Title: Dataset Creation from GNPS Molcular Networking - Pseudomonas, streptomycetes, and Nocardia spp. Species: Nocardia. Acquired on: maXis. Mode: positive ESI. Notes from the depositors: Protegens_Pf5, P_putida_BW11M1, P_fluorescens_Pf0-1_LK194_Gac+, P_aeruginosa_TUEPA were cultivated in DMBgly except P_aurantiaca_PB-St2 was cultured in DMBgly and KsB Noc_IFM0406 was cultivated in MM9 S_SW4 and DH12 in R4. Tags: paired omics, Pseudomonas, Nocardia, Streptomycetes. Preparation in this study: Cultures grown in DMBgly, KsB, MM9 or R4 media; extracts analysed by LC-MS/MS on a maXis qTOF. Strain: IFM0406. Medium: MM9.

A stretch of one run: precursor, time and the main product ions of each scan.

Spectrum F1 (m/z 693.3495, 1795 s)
89.0599 7.51, 95.0492 100.00, 96.0522 6.63, 239.0531 8.45, 253.1441 5.87, 291.1527 7.89, 426.2280 38.45, 426.7296 15.53, 435.2325 16.75, 435.7352 8.91, 444.2379 46.83, 444.7400 22.53, 445.2406 9.23, 460.2520 9.88

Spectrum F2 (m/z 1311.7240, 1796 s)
125.0964 55.91, 253.1437 22.08, 283.1545 20.15, 401.2540 36.96, 507.3324 20.84, 525.3431 32.45, 543.3536 100.00, 544.3571 31.74, 671.4011 37.82, 759.4689 27.78, 777.4793 34.03, 795.4899 29.88, 813.5010 86.91, 814.5040 41.24

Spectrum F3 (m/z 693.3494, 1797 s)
95.0492 100.00, 96.0521 6.77, 239.0531 8.77, 291.1548 5.83, 367.1617 6.72, 417.2220 8.19, 426.2275 41.99, 426.7290 18.96, 435.2337 18.35, 435.7351 8.21, 444.2379 52.83, 444.7396 26.86, 445.2422 7.46, 460.2518 6.52

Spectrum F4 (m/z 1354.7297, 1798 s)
95.0492 28.74, 125.0963 37.77, 617.3694 18.97, 635.3793 17.99, 671.4011 45.29, 723.4479 19.71, 741.4584 31.27, 759.4688 48.61, 760.4729 24.52, 777.4796 47.36, 778.4833 24.41, 795.4902 33.72, 813.5007 100.00, 814.5041 48.22

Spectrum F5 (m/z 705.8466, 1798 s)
95.0492 100.00, 96.0525 6.67, 117.0913 3.10, 220.1708 4.20, 238.1805 38.53, 239.1835 7.29, 383.1381 5.65, 426.2281 4.78, 435.2327 5.00, 435.7357 3.43, 444.2383 5.55, 444.7395 3.06, 497.2428 4.26, 624.1967 7.23

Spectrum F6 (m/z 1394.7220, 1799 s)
95.0494 21.90, 125.0963 15.88, 671.4005 17.33, 672.4045 10.21, 741.4589 10.69, 759.4676 12.12, 760.4734 11.33, 777.4791 15.76, 778.4846 10.60, 795.4915 10.94, 813.5005 37.65, 814.5057 24.50, 815.5056 10.38, 1394.7069 100.00

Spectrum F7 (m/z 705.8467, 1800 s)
95.0492 100.00, 96.0525 6.66, 220.1697 3.60, 238.1803 29.08, 239.1841 6.10, 383.1385 5.83, 426.2276 6.07, 426.7286 3.66, 435.2328 10.85, 435.7345 6.20, 444.2375 8.59, 444.7396 3.81, 497.2424 5.82, 624.1968 7.45

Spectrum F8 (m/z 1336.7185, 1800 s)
95.0493 27.91, 125.0962 35.82, 523.2907 23.13, 617.3694 20.94, 671.4006 54.05, 672.4045 22.88, 741.4582 23.55, 759.4691 34.94, 760.4726 17.93, 777.4791 35.42, 778.4832 19.41, 795.4897 27.20, 813.5004 100.00, 814.5039 50.20

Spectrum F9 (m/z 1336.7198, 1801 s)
95.0491 26.90, 125.0962 38.38, 523.2917 20.03, 617.3695 18.76, 671.4008 54.98, 672.4048 23.78, 741.4581 23.18, 759.4686 35.55, 760.4722 16.81, 777.4797 38.16, 778.4822 19.02, 795.4902 28.10, 813.5008 100.00, 814.5041 50.00

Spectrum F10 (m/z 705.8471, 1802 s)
95.0492 100.00, 96.0526 6.22, 238.1805 19.13, 239.1838 3.60, 383.1385 5.90, 417.2224 3.59, 426.2273 7.09, 426.7292 3.93, 435.2335 15.55, 435.7341 6.81, 444.2381 8.72, 444.7399 5.31, 497.2439 5.13, 624.1976 8.29

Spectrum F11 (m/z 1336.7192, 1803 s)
95.0494 27.08, 125.0963 36.91, 523.2910 18.53, 617.3697 18.15, 671.4014 52.49, 672.4051 22.05, 741.4581 22.34, 759.4695 33.20, 760.4719 17.36, 777.4791 33.47, 778.4832 17.92, 795.4904 27.61, 813.5005 100.00, 814.5040 49.12

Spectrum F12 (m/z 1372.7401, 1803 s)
95.0492 32.15, 125.0962 32.62, 617.3695 17.52, 671.4009 43.60, 672.4043 17.65, 723.4474 16.96, 741.4584 26.22, 759.4683 40.80, 760.4717 21.69, 777.4787 42.26, 778.4821 23.12, 795.4894 29.86, 813.5001 100.00, 814.5042 47.12

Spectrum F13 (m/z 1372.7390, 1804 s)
95.0492 32.91, 125.0961 39.21, 617.3691 19.21, 635.3800 18.96, 671.4011 45.90, 672.4040 20.01, 741.4578 24.67, 759.4692 42.72, 760.4727 21.58, 777.4792 45.02, 778.4824 22.77, 795.4900 30.59, 813.5004 100.00, 814.5042 51.32

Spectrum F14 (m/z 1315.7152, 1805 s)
125.0962 52.54, 253.1436 16.14, 401.2539 38.18, 507.3322 18.21, 525.3428 29.05, 543.3532 100.00, 544.3567 33.89, 671.4008 28.27, 741.4583 13.38, 759.4688 20.46, 777.4790 23.30, 795.4899 19.73, 813.5002 61.18, 814.5038 29.59

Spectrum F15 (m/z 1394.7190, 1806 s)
95.0494 14.06, 125.0965 13.81, 671.3996 8.48, 672.4054 7.92, 741.4556 9.84, 759.4684 12.87, 760.4700 8.49, 777.4783 11.80, 778.4821 8.83, 795.4885 8.97, 796.4927 7.19, 813.5003 28.54, 814.5050 17.63, 1394.7063 100.00

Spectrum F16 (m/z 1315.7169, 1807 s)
125.0962 64.01, 253.1440 16.50, 401.2536 39.33, 507.3319 18.02, 525.3425 30.40, 543.3530 100.00, 544.3564 35.55, 671.4005 30.00, 741.4578 14.42, 759.4683 22.30, 777.4788 27.54, 795.4894 23.00, 813.4999 72.75, 814.5035 36.06

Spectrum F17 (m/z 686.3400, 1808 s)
95.0491 35.89, 103.0752 7.26, 117.0911 11.54, 417.2228 9.58, 426.2275 21.46, 426.7293 11.40, 435.2328 18.02, 435.7339 9.86, 444.2380 27.83, 444.7402 13.46, 453.2433 100.00, 453.7451 46.51, 454.2461 15.54, 454.7481 4.46

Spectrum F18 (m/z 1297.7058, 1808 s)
125.0965 51.07, 253.1439 23.71, 283.1547 17.41, 401.2538 51.27, 507.3332 18.04, 525.3427 30.57, 543.3537 100.00, 544.3567 32.98, 671.4007 30.00, 759.4686 18.64, 777.4788 18.63, 795.4902 19.62, 813.5005 46.26, 814.5046 17.96

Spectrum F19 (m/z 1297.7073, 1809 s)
125.0964 51.22, 253.1437 25.24, 283.1544 19.29, 401.2538 50.68, 507.3326 20.51, 525.3433 30.13, 543.3529 100.00, 544.3572 34.16, 671.4005 29.96, 759.4681 18.31, 777.4780 18.04, 795.4897 17.07, 813.5005 47.02, 814.5048 19.53

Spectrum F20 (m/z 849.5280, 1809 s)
95.0494 26.76, 109.0652 25.76, 125.0965 100.00, 126.0996 17.57, 223.1689 17.63, 235.1330 40.16, 237.1828 16.88, 239.1283 20.24, 253.1434 97.17, 254.1457 17.69, 347.2235 21.41, 387.2165 22.84, 405.2275 21.47, 423.2389 24.21

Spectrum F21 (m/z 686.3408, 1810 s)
95.0492 20.41, 103.0757 5.67, 117.0912 7.84, 291.1540 5.33, 417.2221 8.73, 426.2278 20.62, 426.7292 10.49, 435.2326 18.14, 435.7349 7.76, 444.2381 26.78, 444.7400 10.68, 453.2434 100.00, 453.7453 46.02, 454.2468 16.52

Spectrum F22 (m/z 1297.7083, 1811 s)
125.0962 47.71, 253.1441 22.35, 283.1549 15.84, 401.2542 46.66, 507.3322 19.10, 525.3427 30.00, 543.3537 100.00, 544.3568 31.23, 671.4011 24.74, 759.4689 15.31, 777.4807 20.45, 795.4896 18.21, 813.5003 44.09, 814.5037 20.41

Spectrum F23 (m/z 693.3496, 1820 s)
89.0598 11.65, 95.0493 100.00, 96.0530 6.46, 239.0537 4.54, 253.1431 6.23, 276.0631 5.62, 293.0890 6.81, 426.2280 25.49, 426.7281 8.91, 435.2336 11.71, 435.7349 5.92, 444.2375 43.24, 444.7404 20.42, 445.2411 7.23

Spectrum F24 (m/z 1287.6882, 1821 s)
125.0963 45.85, 253.1440 22.81, 401.2542 48.51, 489.3219 14.90, 507.3323 21.56, 525.3427 32.84, 543.3539 100.00, 544.3567 35.84, 671.4019 27.86, 759.4700 15.58, 777.4800 18.42, 795.4893 15.33, 813.5015 46.00, 814.5049 23.35

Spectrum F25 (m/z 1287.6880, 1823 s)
125.0964 51.90, 253.1438 22.73, 401.2539 50.39, 489.3220 14.71, 507.3327 21.33, 525.3434 33.06, 543.3539 100.00, 544.3570 31.54, 671.4012 25.76, 759.4685 16.46, 777.4800 18.40, 795.4908 15.58, 813.5011 52.05, 814.5047 25.42

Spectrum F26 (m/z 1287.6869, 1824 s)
125.0964 54.49, 253.1440 23.74, 401.2543 48.88, 489.3217 14.97, 507.3316 21.39, 525.3436 28.39, 543.3538 100.00, 544.3576 34.42, 671.4008 26.42, 759.4698 17.20, 777.4799 17.61, 795.4910 17.09, 813.5010 50.54, 814.5048 24.05

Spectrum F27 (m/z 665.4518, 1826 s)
85.0645 3.34, 89.0596 6.48, 95.0492 100.00, 96.0524 5.87, 123.0806 2.34, 125.0959 4.24, 145.1228 2.33, 217.1225 2.40, 224.0550 2.37, 235.1330 6.32, 239.0526 12.59, 253.1436 5.33, 663.4031 2.20, 665.4452 76.90

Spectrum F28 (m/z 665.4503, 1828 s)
67.0540 2.79, 89.0597 5.60, 95.0492 100.00, 96.0526 4.98, 103.0748 3.23, 125.0962 4.16, 189.1270 2.33, 207.0267 2.61, 217.1230 2.48, 235.1331 5.92, 239.0531 12.22, 253.1440 5.08, 665.4456 86.08

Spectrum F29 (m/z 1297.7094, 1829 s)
95.0493 26.56, 125.0962 48.90, 401.2537 34.57, 523.2909 32.08, 543.3537 63.04, 544.3570 19.67, 671.4008 61.82, 672.4045 27.56, 741.4579 19.86, 759.4693 33.30, 777.4803 35.38, 795.4903 36.99, 813.5008 100.00, 814.5048 50.39

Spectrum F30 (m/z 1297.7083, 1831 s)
95.0493 26.37, 125.0962 45.41, 253.1440 19.57, 401.2540 29.44, 523.2909 31.59, 543.3530 60.55, 671.4009 53.81, 672.4044 19.92, 741.4579 20.17, 759.4679 27.86, 777.4782 32.35, 795.4893 29.52, 813.5004 100.00, 814.5046 48.00

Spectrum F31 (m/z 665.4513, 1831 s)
89.0596 3.54, 95.0492 66.11, 96.0529 4.33, 103.0759 1.41, 107.0851 1.75, 125.0958 4.01, 207.0276 1.75, 217.1216 1.50, 235.1337 4.53, 239.0531 5.04, 247.1345 1.44, 253.1439 3.44, 663.4066 1.42, 665.4450 100.00

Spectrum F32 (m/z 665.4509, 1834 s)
85.0644 1.21, 89.0597 2.55, 95.0492 52.10, 95.0849 1.20, 96.0524 4.28, 107.0864 1.11, 125.0961 4.04, 207.0265 1.47, 224.0556 1.59, 235.1331 4.31, 239.0527 3.10, 253.1437 2.75, 663.3975 1.36, 665.4451 100.00

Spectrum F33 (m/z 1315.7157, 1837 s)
125.0962 61.33, 253.1437 18.82, 283.1542 15.32, 401.2537 41.53, 507.3318 20.68, 525.3431 28.15, 543.3531 100.00, 544.3565 34.96, 671.4008 33.30, 759.4688 20.97, 777.4791 25.07, 795.4899 22.52, 813.5001 69.78, 814.5041 35.67

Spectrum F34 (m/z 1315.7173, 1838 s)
125.0962 65.23, 253.1438 18.31, 401.2541 41.70, 507.3325 20.18, 525.3428 29.44, 543.3533 100.00, 544.3571 34.13, 671.4010 32.54, 741.4582 14.93, 759.4691 22.20, 777.4797 26.81, 795.4897 22.77, 813.5006 75.68, 814.5040 37.23

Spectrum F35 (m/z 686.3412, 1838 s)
95.0491 56.20, 103.0755 26.61, 117.0915 17.44, 291.1533 11.72, 426.2271 25.07, 426.7296 11.11, 435.2326 37.72, 435.7342 17.24, 444.2381 53.81, 444.7397 27.20, 445.2415 11.18, 453.2433 100.00, 453.7453 47.31, 454.2463 15.93

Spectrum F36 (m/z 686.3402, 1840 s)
95.0492 39.82, 103.0755 17.42, 117.0909 11.76, 291.1537 11.68, 417.2221 10.42, 426.2278 22.75, 426.7292 11.74, 435.2329 34.03, 435.7346 17.10, 444.2381 59.08, 444.7400 25.37, 453.2435 100.00, 453.7453 46.09, 454.2462 15.48

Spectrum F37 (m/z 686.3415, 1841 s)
95.0492 41.48, 103.0754 14.65, 291.1542 11.33, 417.2226 9.59, 426.2277 22.96, 426.7293 10.88, 435.2328 38.26, 435.7346 18.60, 444.2377 57.13, 444.7400 28.39, 453.2436 100.00, 453.7451 46.80, 454.2469 16.77, 525.2379 10.21

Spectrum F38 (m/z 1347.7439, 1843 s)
95.0493 15.47, 125.0962 34.45, 283.1540 16.56, 401.2537 30.32, 507.3322 16.80, 525.3427 26.00, 543.3535 83.06, 544.3561 27.32, 671.4009 30.54, 759.4681 26.66, 777.4787 29.49, 795.4893 30.32, 813.5005 100.00, 814.5043 47.05

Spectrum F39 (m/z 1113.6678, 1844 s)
95.0491 60.60, 125.0961 85.21, 235.1339 46.53, 253.1438 100.00, 469.2590 64.36, 487.2699 93.12, 505.2809 75.34, 523.2912 79.79, 617.3692 50.20, 671.4015 49.88, 741.4596 52.44, 759.4687 55.86, 777.4788 48.95, 813.5005 50.73

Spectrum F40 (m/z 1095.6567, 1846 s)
95.0494 36.04, 125.0962 32.54, 223.1700 34.86, 235.1333 54.64, 253.1438 100.00, 257.1751 45.17, 469.2596 37.28, 487.2698 43.09, 505.2814 27.78, 517.2805 28.88, 523.2906 42.04, 581.3475 33.28, 617.3702 30.22, 1051.6578 29.05

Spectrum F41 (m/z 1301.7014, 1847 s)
125.0962 55.91, 253.1435 19.27, 401.2540 42.38, 507.3323 19.69, 525.3428 31.05, 543.3536 100.00, 544.3569 35.55, 671.4014 31.35, 672.4045 13.33, 759.4687 20.34, 777.4791 22.06, 795.4898 21.00, 813.5005 62.60, 814.5042 32.42

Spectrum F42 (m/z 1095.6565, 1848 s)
95.0490 32.32, 125.0962 37.52, 223.1696 47.58, 235.1332 51.42, 253.1439 100.00, 257.1754 41.72, 469.2587 39.70, 487.2697 52.15, 505.2814 28.25, 517.2806 34.59, 523.2911 52.83, 581.3474 35.69, 599.3586 28.42, 617.3685 35.77

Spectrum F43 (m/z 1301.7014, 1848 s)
125.0962 59.72, 253.1439 18.52, 401.2540 41.38, 507.3322 20.24, 525.3425 30.59, 543.3532 100.00, 544.3568 34.06, 671.4011 32.47, 741.4579 15.64, 759.4690 20.42, 777.4791 25.78, 795.4897 22.81, 813.5005 69.73, 814.5037 35.21

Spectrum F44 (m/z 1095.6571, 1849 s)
95.0494 44.65, 125.0962 49.24, 223.1694 44.34, 235.1334 61.08, 253.1439 100.00, 257.1748 53.03, 469.2588 37.96, 487.2699 52.98, 505.2807 37.21, 517.2806 38.13, 523.2910 59.33, 581.3480 40.38, 599.3589 33.45, 617.3695 39.94

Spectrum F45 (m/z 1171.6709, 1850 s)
125.0958 2.07, 669.4062 1.70, 671.4016 1.58, 813.5002 2.00, 815.5061 1.61, 871.5054 4.10, 872.5060 1.94, 995.5814 1.50, 1127.6646 4.01, 1128.6780 2.42, 1153.6504 13.48, 1154.6508 9.66, 1155.6570 3.41, 1171.6603 100.00

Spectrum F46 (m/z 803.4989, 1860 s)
89.0596 1.08, 95.0490 1.30, 133.0856 0.57, 260.1291 2.70, 261.1325 0.55, 334.2012 0.89, 801.4803 0.58, 803.4925 100.00

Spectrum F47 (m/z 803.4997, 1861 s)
89.0599 0.59, 95.0495 0.99, 260.1284 2.31, 292.1903 0.54, 334.2021 0.62, 479.1946 0.52, 801.4786 0.62, 803.4930 100.00

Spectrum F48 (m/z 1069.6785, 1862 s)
95.0494 60.40, 125.0965 40.09, 223.1694 39.92, 235.1333 57.28, 237.1852 25.32, 241.1786 24.63, 253.1440 100.00, 257.1751 66.31, 347.2231 24.98, 363.1819 25.10, 387.2165 31.37, 487.2687 48.00, 505.2803 39.97, 1051.6547 23.77

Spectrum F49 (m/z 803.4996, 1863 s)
89.0600 0.71, 95.0495 1.76, 101.0960 0.78, 260.1285 2.81, 292.1912 0.77, 334.2000 0.73, 479.1921 0.62, 801.4797 0.81, 803.4930 100.00

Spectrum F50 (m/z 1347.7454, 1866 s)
95.0492 19.84, 125.0963 36.62, 283.1545 19.14, 401.2542 25.83, 525.3430 24.44, 543.3538 71.83, 544.3571 25.12, 671.4011 37.94, 741.4584 18.19, 759.4689 28.56, 777.4791 34.38, 795.4908 30.91, 813.5005 100.00, 814.5037 48.39

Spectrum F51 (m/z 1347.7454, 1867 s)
95.0492 18.33, 125.0963 39.26, 283.1547 18.42, 401.2538 28.34, 525.3433 23.36, 543.3534 74.37, 544.3573 27.49, 671.4011 37.21, 759.4687 25.46, 777.4791 31.42, 778.4825 16.64, 795.4902 30.32, 813.5005 100.00, 814.5041 52.29

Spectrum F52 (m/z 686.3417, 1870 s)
95.0492 52.64, 291.1541 9.58, 417.2219 8.76, 426.2279 26.32, 426.7293 11.72, 435.2328 34.38, 435.7344 15.70, 444.2380 47.80, 444.7394 20.65, 445.2406 8.01, 453.2431 100.00, 453.7447 48.32, 454.2466 16.36, 525.2374 9.39

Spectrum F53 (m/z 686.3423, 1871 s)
95.0493 40.38, 291.1540 8.18, 417.2224 8.38, 426.2277 27.00, 426.7293 15.78, 435.2330 30.30, 435.7352 16.78, 444.2385 48.32, 444.7400 23.06, 445.2406 7.91, 453.2437 100.00, 453.7455 44.80, 454.2462 15.01, 525.2376 7.35

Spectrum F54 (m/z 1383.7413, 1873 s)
125.0965 25.63, 283.1544 31.52, 401.2542 33.30, 525.3419 27.47, 543.3533 79.93, 544.3560 25.95, 671.3998 43.53, 759.4678 28.39, 777.4807 28.81, 795.4890 29.86, 813.5020 100.00, 814.5029 50.34, 1351.6982 30.37, 1383.7246 45.34

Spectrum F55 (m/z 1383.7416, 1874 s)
125.0964 31.42, 283.1560 27.27, 401.2540 32.76, 525.3434 30.64, 543.3529 59.13, 544.3566 28.96, 671.4020 43.92, 777.4791 27.93, 795.4890 27.86, 813.5009 100.00, 814.5051 55.13, 1351.7001 32.08, 1352.7052 24.72, 1383.7264 56.25

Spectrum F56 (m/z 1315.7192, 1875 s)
125.0962 71.29, 253.1437 19.92, 401.2540 40.11, 507.3322 19.58, 525.3427 29.49, 543.3533 100.00, 544.3566 33.72, 671.4007 36.47, 741.4578 16.49, 759.4686 25.71, 777.4792 29.64, 795.4895 26.88, 813.5002 85.94, 814.5037 44.78

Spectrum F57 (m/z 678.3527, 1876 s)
89.0596 13.16, 95.0491 100.00, 235.1322 6.35, 253.1438 10.72, 283.1644 9.66, 311.1345 6.46, 418.2379 10.00, 427.2433 11.16, 436.2491 14.95, 436.7505 8.83, 445.2540 47.00, 445.7560 23.44, 446.2567 16.61, 509.2598 11.35

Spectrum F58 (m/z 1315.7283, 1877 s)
125.0962 68.70, 253.1440 19.29, 401.2539 40.09, 507.3321 19.02, 525.3428 30.59, 543.3533 100.00, 544.3569 34.06, 671.4009 35.47, 741.4581 17.31, 759.4687 25.93, 777.4794 29.47, 795.4899 25.88, 813.5004 85.64, 814.5042 43.82

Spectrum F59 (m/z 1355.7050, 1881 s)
95.0490 27.61, 125.0960 44.19, 401.2545 29.42, 525.3432 24.19, 543.3530 68.46, 544.3571 24.80, 671.4009 40.87, 741.4578 26.07, 759.4694 30.35, 777.4802 42.14, 795.4889 35.52, 813.5003 100.00, 814.5040 52.98, 1355.6948 77.44

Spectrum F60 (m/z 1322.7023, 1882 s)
95.0494 22.03, 125.0964 35.67, 253.1443 21.83, 283.1546 20.45, 401.2542 22.52, 523.2916 30.03, 543.3526 39.72, 671.4009 58.15, 672.4042 22.17, 759.4694 22.46, 777.4780 28.34, 795.4893 32.84, 813.4998 100.00, 814.5043 45.09

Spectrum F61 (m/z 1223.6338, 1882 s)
95.0490 37.48, 125.0964 68.41, 247.1332 40.23, 253.1435 42.82, 505.2826 36.18, 523.2920 57.32, 617.3695 32.37, 671.4048 59.52, 672.4032 36.65, 759.4647 31.52, 777.4764 34.57, 795.4882 44.12, 813.5002 100.00, 814.5051 58.64

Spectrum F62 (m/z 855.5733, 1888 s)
87.0435 1.19, 89.0584 2.20, 95.0495 4.67, 101.0959 1.57, 113.0600 1.27, 115.0750 1.88, 125.0956 2.58, 205.1559 1.40, 263.1839 1.40, 313.2758 1.59, 381.1752 1.19, 853.4994 2.17, 853.5393 1.74, 855.5658 100.00

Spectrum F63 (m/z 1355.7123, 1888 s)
95.0494 27.03, 125.0961 52.83, 401.2538 32.32, 525.3430 27.29, 543.3531 71.88, 544.3574 29.44, 671.4016 41.31, 741.4579 25.39, 759.4685 30.96, 777.4791 41.26, 795.4904 30.69, 813.5004 100.00, 814.5043 58.54, 1355.6959 92.92

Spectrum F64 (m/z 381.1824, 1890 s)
59.0485 12.00, 69.0694 12.34, 81.0338 13.83, 89.0600 15.50, 97.1002 12.34, 123.1168 21.84, 175.1118 11.33, 196.1687 11.50, 207.1486 8.67, 208.1352 9.33, 222.1476 11.66, 224.1651 9.33, 379.2443 12.50, 381.1790 100.00

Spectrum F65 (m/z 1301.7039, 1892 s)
95.0492 16.58, 125.0963 58.74, 253.1436 20.15, 283.1541 21.69, 401.2543 46.09, 507.3316 20.94, 525.3430 32.13, 543.3536 100.00, 544.3566 37.16, 657.3862 22.51, 763.4644 15.55, 799.4856 43.31, 800.4886 21.42, 813.5009 22.74

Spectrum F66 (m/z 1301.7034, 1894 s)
95.0492 17.32, 125.0963 57.52, 253.1438 18.66, 283.1544 16.71, 401.2538 45.97, 507.3325 17.98, 525.3430 31.96, 543.3535 100.00, 544.3569 35.64, 657.3859 23.43, 763.4637 16.71, 799.4857 45.34, 800.4883 22.35, 813.5010 25.81

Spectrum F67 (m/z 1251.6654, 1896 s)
95.0492 37.57, 125.0966 77.15, 253.1434 100.00, 255.1230 34.86, 347.2225 31.20, 401.2532 51.76, 489.3224 32.30, 507.3316 37.11, 543.3531 89.89, 544.3561 34.38, 671.4020 51.27, 759.4673 31.93, 813.5020 52.49, 814.5027 28.37

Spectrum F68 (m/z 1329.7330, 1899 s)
95.0492 47.44, 283.1544 31.40, 505.2808 36.82, 523.2914 40.28, 723.4478 32.79, 741.4582 48.14, 759.4684 70.51, 760.4722 35.33, 777.4794 80.86, 778.4830 36.99, 795.4900 88.92, 796.4937 41.92, 813.5009 100.00, 814.5038 49.61

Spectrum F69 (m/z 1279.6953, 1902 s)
125.0961 45.95, 505.2800 17.49, 523.2907 42.41, 617.3689 23.16, 653.3908 17.69, 671.4006 62.35, 672.4042 28.69, 741.4579 23.82, 759.4679 33.03, 777.4802 34.94, 778.4827 17.40, 795.4895 34.38, 813.5004 100.00, 814.5045 47.71

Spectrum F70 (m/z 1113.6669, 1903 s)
125.0961 75.63, 253.1441 38.99, 487.2697 43.12, 505.2797 34.40, 523.2906 79.35, 617.3693 39.23, 653.3900 34.55, 671.4010 94.19, 672.4047 41.28, 741.4579 33.54, 759.4680 44.19, 777.4800 42.75, 813.5006 100.00, 814.5040 44.34

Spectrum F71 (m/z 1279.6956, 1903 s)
125.0963 45.85, 487.2698 20.95, 523.2906 44.70, 617.3687 23.05, 653.3912 18.31, 671.4011 67.38, 672.4040 26.22, 741.4577 26.17, 759.4691 31.93, 777.4781 37.82, 778.4828 18.48, 795.4904 31.08, 813.5004 100.00, 814.5040 53.17

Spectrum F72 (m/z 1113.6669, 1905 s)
125.0961 78.37, 253.1436 30.74, 487.2699 38.06, 505.2801 32.18, 523.2910 70.95, 617.3690 42.29, 671.4008 100.00, 672.4044 40.38, 741.4582 36.72, 759.4689 44.92, 777.4791 42.24, 795.4902 33.30, 813.5001 94.58, 814.5040 48.02

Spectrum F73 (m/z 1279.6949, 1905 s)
95.0491 20.41, 125.0961 44.29, 523.2907 45.61, 617.3694 26.46, 653.3908 22.86, 671.4012 68.41, 672.4042 30.88, 741.4586 25.56, 759.4683 36.62, 777.4792 38.31, 778.4820 20.39, 795.4910 37.52, 813.5006 100.00, 814.5037 45.70

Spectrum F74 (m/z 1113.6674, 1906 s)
125.0961 71.97, 487.2696 34.01, 505.2804 30.64, 523.2908 72.07, 617.3695 39.11, 653.3907 29.76, 671.4009 100.00, 672.4042 37.94, 741.4583 36.45, 759.4682 46.83, 777.4792 42.65, 795.4894 32.52, 813.5001 97.27, 814.5042 47.58

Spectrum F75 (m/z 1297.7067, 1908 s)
125.0961 60.40, 253.1435 25.39, 401.2542 40.67, 523.2907 26.44, 525.3430 30.05, 543.3536 100.00, 544.3563 33.96, 671.4013 31.42, 741.4584 27.69, 759.4689 32.71, 777.4789 34.86, 795.4896 34.55, 813.5009 65.23, 814.5040 30.10

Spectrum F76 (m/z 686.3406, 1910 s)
95.0493 18.25, 291.1540 5.77, 417.2225 6.69, 426.2275 16.77, 426.7292 8.84, 435.2327 27.98, 435.7344 13.89, 436.2409 4.59, 444.2384 40.16, 444.7401 17.18, 445.2413 6.83, 453.2433 100.00, 453.7451 47.36, 454.2464 13.81

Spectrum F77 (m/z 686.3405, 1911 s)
95.0491 15.70, 291.1544 7.00, 417.2225 5.92, 426.2271 15.25, 426.7293 7.54, 435.2329 26.03, 435.7347 14.43, 436.2369 4.95, 444.2379 37.77, 444.7403 17.46, 445.2404 6.44, 453.2434 100.00, 453.7451 47.19, 454.2464 15.93

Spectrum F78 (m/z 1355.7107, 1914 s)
95.0492 15.71, 125.0963 35.11, 401.2545 23.29, 525.3429 15.87, 543.3537 59.52, 544.3578 24.29, 671.4006 28.12, 741.4589 18.26, 759.4695 20.84, 777.4801 27.86, 795.4910 26.83, 813.5014 83.25, 814.5038 42.31, 1355.6982 100.00

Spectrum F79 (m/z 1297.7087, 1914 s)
125.0962 62.16, 253.1436 23.01, 283.1544 19.32, 401.2541 42.16, 507.3326 21.73, 525.3433 32.01, 543.3535 100.00, 544.3570 33.15, 671.4011 26.73, 759.4693 22.71, 777.4804 22.53, 795.4907 20.67, 813.5005 49.95, 814.5040 24.50

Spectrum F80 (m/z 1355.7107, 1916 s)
125.0963 31.81, 401.2530 26.71, 507.3329 15.28, 525.3431 18.96, 543.3536 63.28, 544.3571 22.88, 671.4019 28.86, 741.4592 16.70, 759.4691 22.01, 777.4799 25.95, 795.4894 26.54, 813.5005 74.95, 814.5041 43.04, 1355.6967 100.00

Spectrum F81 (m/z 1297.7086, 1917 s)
125.0962 64.06, 253.1439 23.88, 401.2539 42.97, 507.3319 21.57, 525.3427 31.42, 543.3535 100.00, 544.3568 34.84, 671.4004 29.10, 741.4575 20.35, 759.4695 23.75, 777.4785 22.30, 795.4892 19.65, 813.4997 55.32, 814.5035 25.10

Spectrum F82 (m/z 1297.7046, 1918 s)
125.0961 67.68, 253.1436 21.40, 401.2539 44.58, 507.3322 21.95, 525.3428 31.05, 543.3534 100.00, 544.3568 32.35, 671.4006 31.03, 741.4579 18.38, 759.4689 25.07, 777.4788 25.24, 795.4901 19.07, 813.4999 54.10, 814.5042 26.73

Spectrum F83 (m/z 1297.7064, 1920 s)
125.0963 63.67, 253.1440 21.30, 401.2539 40.04, 507.3324 20.12, 525.3436 29.71, 543.3538 100.00, 544.3570 30.49, 671.4014 27.95, 741.4589 16.53, 759.4689 22.63, 777.4792 24.83, 795.4900 20.85, 813.5012 53.12, 814.5051 27.15

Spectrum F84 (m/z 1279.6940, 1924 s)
95.0491 18.15, 125.0962 46.02, 253.1437 18.15, 523.2908 40.58, 617.3698 19.27, 653.3907 18.44, 671.4004 65.53, 672.4037 25.22, 741.4584 20.80, 759.4678 32.13, 777.4788 33.84, 795.4895 34.25, 813.5007 100.00, 814.5038 46.22

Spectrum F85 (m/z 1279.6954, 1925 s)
125.0963 47.00, 523.2905 36.57, 617.3695 20.10, 653.3900 20.13, 671.4014 62.74, 672.4044 27.78, 741.4581 17.97, 759.4691 28.49, 777.4794 34.67, 778.4821 16.86, 795.4900 37.23, 796.4927 18.31, 813.5004 100.00, 814.5040 50.00

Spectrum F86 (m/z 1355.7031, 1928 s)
125.0962 18.07, 525.3428 9.68, 543.3533 28.00, 544.3567 11.00, 671.4007 28.93, 741.4581 10.58, 759.4675 18.20, 777.4784 20.94, 778.4820 9.74, 795.4894 20.78, 813.5002 83.54, 814.5038 34.13, 815.5058 9.74, 1355.6978 100.00

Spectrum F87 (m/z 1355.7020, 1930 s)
125.0963 14.16, 401.2536 8.75, 523.2902 8.73, 543.3528 24.58, 544.3566 11.20, 671.4005 25.51, 672.4034 9.41, 741.4584 9.18, 759.4681 14.44, 777.4789 18.47, 795.4890 20.17, 813.5002 72.31, 814.5035 30.03, 1355.6969 100.00

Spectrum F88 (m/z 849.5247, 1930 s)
125.0961 100.00, 143.1066 37.04, 223.1698 18.29, 235.1328 32.30, 239.1280 20.72, 247.1335 17.99, 253.1438 71.88, 265.1445 17.85, 347.2230 25.27, 401.2541 22.23, 469.2591 17.74, 487.2697 15.75, 505.2812 15.26, 523.2907 14.59

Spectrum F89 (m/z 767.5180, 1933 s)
85.0640 1.41, 89.0598 2.05, 95.0489 2.51, 103.0754 1.26, 117.0900 2.46, 125.0958 1.57, 195.0022 1.17, 203.1430 1.24, 235.1344 1.26, 253.1425 2.70, 259.1334 1.44, 277.1426 1.32, 305.1749 1.74, 767.5137 100.00

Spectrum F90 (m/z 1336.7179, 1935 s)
125.0963 28.69, 401.2541 18.53, 523.2910 18.95, 543.3535 39.72, 544.3578 17.58, 671.4004 44.85, 672.4050 18.57, 759.4692 21.77, 777.4794 27.78, 795.4894 26.37, 796.4933 17.33, 813.5005 100.00, 814.5038 53.56, 815.5084 17.40

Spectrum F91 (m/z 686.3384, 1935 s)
95.0491 24.87, 291.1537 7.28, 417.2220 6.65, 418.2383 5.33, 426.2273 19.03, 426.7295 8.96, 435.2328 30.10, 435.7347 13.79, 444.2381 36.62, 444.7393 20.21, 445.2408 5.77, 453.2435 100.00, 453.7450 47.68, 454.2460 14.62
